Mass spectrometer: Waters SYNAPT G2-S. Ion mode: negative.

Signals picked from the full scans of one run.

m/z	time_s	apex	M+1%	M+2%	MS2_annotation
415.196	404	2.0e4	19	-
227.128	404	1.4e4	-	-
249.111	404	1.1e4	-	-
343.139	404	1.1e4	-	-
527.283	404	7.1e3	-	-
270.113	404	5.6e3	-	-
532.310	404	4.5e3	-	-
495.183	404	3.1e3	-	-
437.178	404	3.1e3	-	-
443.190	404	2.5e3	-	-
271.154	408	2.8e5	-	-	C14H23O5-
435.222	408	1.3e5	-	-
293.136	408	5.3e4	-	-
481.206	408	2.9e4	-	-
423.273	408	2.4e4	28	-
457.204	408	1.9e4	20	-
349.201	408	8.9e3	25	-
413.216	408	5.9e3	27	-
449.180	408	4.9e3	-	-
459.222	408	4.6e3	28	-
491.260	408	2.8e3	-	-
515.284	408	2.7e3	-	-
519.315	408	2.6e3	-	-
409.222	408	2.4e3	-	-
613.356	413	1.3e5	-	-
509.273	413	4.2e4	-	-
429.211	413	2.2e4	-	-
497.201	413	3.2e3	-	-
232.059	413	2.8e3	-	-
329.196	413	2.8e3	-	-
339.180	413	2.6e3	-	-
577.260	413	2.3e3	-	-
327.180	413	2.2e3	-	-
583.310	416	7.7e5	29	6	C30H47O11-
567.315	416	3.8e5	28	-
589.297	416	3.2e4	-	-
345.154	416	2.5e4	17	-
491.226	416	2.0e4	28	-
461.237	416	2.0e4	22	76
467.263	416	1.3e4	-	-
497.273	416	5.8e3	-	-
213.149	416	4.0e3	-	-
495.222	416	3.2e3	-	-
641.351	416	3.0e3	37	-
483.220	416	2.8e3	26	-
513.233	416	2.8e3	-	-
407.278	421	7.2e5	22	-
475.265	421	5.6e4	-	-
511.252	421	3.3e4	30	-
453.284	421	3.2e4	28	-
229.144	421	3.1e4	-	-
391.196	421	2.5e4	20	-
367.157	421	2.3e4	-	-
464.299	421	1.2e4	-	-
511.287	421	7.9e3	-	-
251.127	421	6.0e3	-	-
539.284	421	5.3e3	-	-
491.235	421	5.1e3	-	-
335.221	421	4.3e3	-	-
431.226	421	4.2e3	-	-
341.196	421	3.8e3	-	-
377.216	421	3.2e3	-	-
465.247	425	3.2e5	24	-	C25H37O8-
528.261	425	2.5e5	26	-	C26H42NO8S-
417.211	425	1.6e5	19	-
627.372	425	3.7e4	33	-
550.243	425	3.3e4	29	-
533.234	425	2.1e4	-	-
553.299	425	2.0e4	-	-
439.193	425	1.8e4	20	-
399.183	425	1.7e4	-	-
625.354	425	1.3e4	-	-
624.336	425	1.2e4	-	-
193.035	425	9.4e3	-	-
241.144	425	3.0e3	-	-
415.177	425	2.2e3	-	-
405.263	429	1.2e6	22	-	C24H37O5-
378.100	429	7.9e4	19	-	C18H20NO6S-
493.242	429	5.6e4	25	-
451.268	429	3.7e4	-	-
565.299	429	2.5e4	35	-
298.144	429	1.5e4	-	-
403.247	429	1.0e4	-	-
317.211	429	9.8e3	-	-
238.077	429	7.6e3	33	-
387.164	429	7.3e3	-	-
495.256	429	6.5e3	20	-
353.232	429	6.1e3	18	-
463.253	429	4.1e3	24	-
633.286	429	2.0e3	-	-
369.173	433	1.3e5	17	5
448.305	433	9.4e4	-	-	C26H42NO5-
469.225	433	6.3e4	26	-
607.346	433	6.6e3	37	-
245.067	433	4.1e3	22	-
517.297	433	3.9e3	-	-
253.144	433	3.1e3	-	-
419.227	437	2.7e5	20	2	C20H35O9-
447.258	437	3.9e4	21	-
441.209	437	3.9e4	21	-
489.269	437	3.5e4	27	-
511.253	437	1.9e4	26	-
443.227	437	8.4e3	-	-
509.198	437	4.8e3	-	-
445.206	437	3.0e3	-	-
567.316	441	1.1e6	30	5
589.297	441	1.3e5	-	-
505.206	441	3.9e3	-	-
255.159	441	2.8e3	-	-
224.061	445	1.0e4	23	-
493.279	445	9.3e3	-	-
446.289	445	8.2e3	30	-
445.243	445	6.3e3	22	-
433.279	445	6.1e3	-	-
611.378	445	5.6e3	25	-
397.168	445	3.2e3	-	-
407.279	450	1.0e5	23	-
635.302	450	5.2e4	-	-
391.284	450	1.9e4	26	-
395.206	450	1.1e4	20	-
351.183	450	8.3e3	21	-
453.284	450	5.0e3	-	-
453.211	450	3.1e3	-	-
477.261	450	2.4e3	-	-
335.185	450	2.3e3	-	-
471.241	453	8.2e5	23	6
493.223	453	6.2e4	25	8
513.270	453	3.3e4	31	-
227.128	453	7.9e3	-	-
535.253	453	4.6e3	-	-
473.273	458	5.7e3	24	-
325.183	473	3.8e4	21	5	C18H29O3S-
397.222	478	1.8e4	-	-
293.178	478	7.7e3	13	-
411.201	478	7.0e3	-	-
465.210	478	2.9e3	-	-
447.237	486	5.8e3	31	-
453.230	486	5.7e3	27	-
265.147	486	2.9e3	-	-
288.619	486	2.2e3	-	-
389.268	493	2.9e3	-	-
449.253	501	1.8e5	-	-
455.246	501	2.6e4	26	-
371.243	526	3.1e3	-	-
299.258	542	3.6e3	-	-
311.201	557	6.8e3	-	-
339.199	566	2.3e4	23	8
194.905	566	2.2e3	-	-
116.928	570	2.2e4	-	-
117.929	570	3.0e3	11	-
327.127	577	2.9e3	-	-
100.933	602	7.5e3	-	-
355.157	606	1.1e4	24	-
144.923	610	4.5e3	-	-
200.858	614	2.2e3	-	-
265.148	627	2.1e4	15	4	C12H25O4S-
297.152	627	5.4e3	27	4	C16H25O3S-
383.188	647	2.3e3	32	-
321.173	742	4.0e3	21	8
134.895	782	3.8e3	-	-
309.174	787	3.1e3	17	-
311.168	790	2.3e4	19	6	C17H27O3S-
379.155	790	2.6e3	20	-
788.765	795	3.8e3	20	32
348.894	795	2.3e3	-	-
652.791	795	2.2e3	-	-
804.740	795	2.1e3	27	46
248.960	798	3.7e4	-	-
112.986	798	3.0e4	-	-
316.947	798	2.7e4	-	-
384.934	798	1.6e4	-	-
400.908	798	8.0e3	-	-
772.791	798	6.0e3	19	26
552.857	798	5.8e3	12	-
484.869	798	5.6e3	10	17
704.804	798	5.3e3	-	-
264.934	798	5.0e3	-	-
636.817	798	4.2e3	13	21
416.882	798	3.6e3	-	-
568.829	798	3.2e3	-	-
720.777	798	3.0e3	11	28
306.918	802	2.5e3	-	-
116.929	815	2.4e4	-	-
224.062	815	2.8e3	29	-
117.929	815	2.6e3	-	-
246.075	818	2.0e3	-	-
145.931	827	1.6e4	3	-
235.926	827	7.7e3	9	4
352.852	827	6.2e3	14	6
101.941	827	5.5e3	4	-
195.913	827	4.3e3	-	-
420.840	827	3.8e3	17	-
151.923	827	3.3e3	-	-
356.829	827	2.8e3	14	10
262.857	827	2.2e3	-	-
207.931	830	2.2e3	-	-
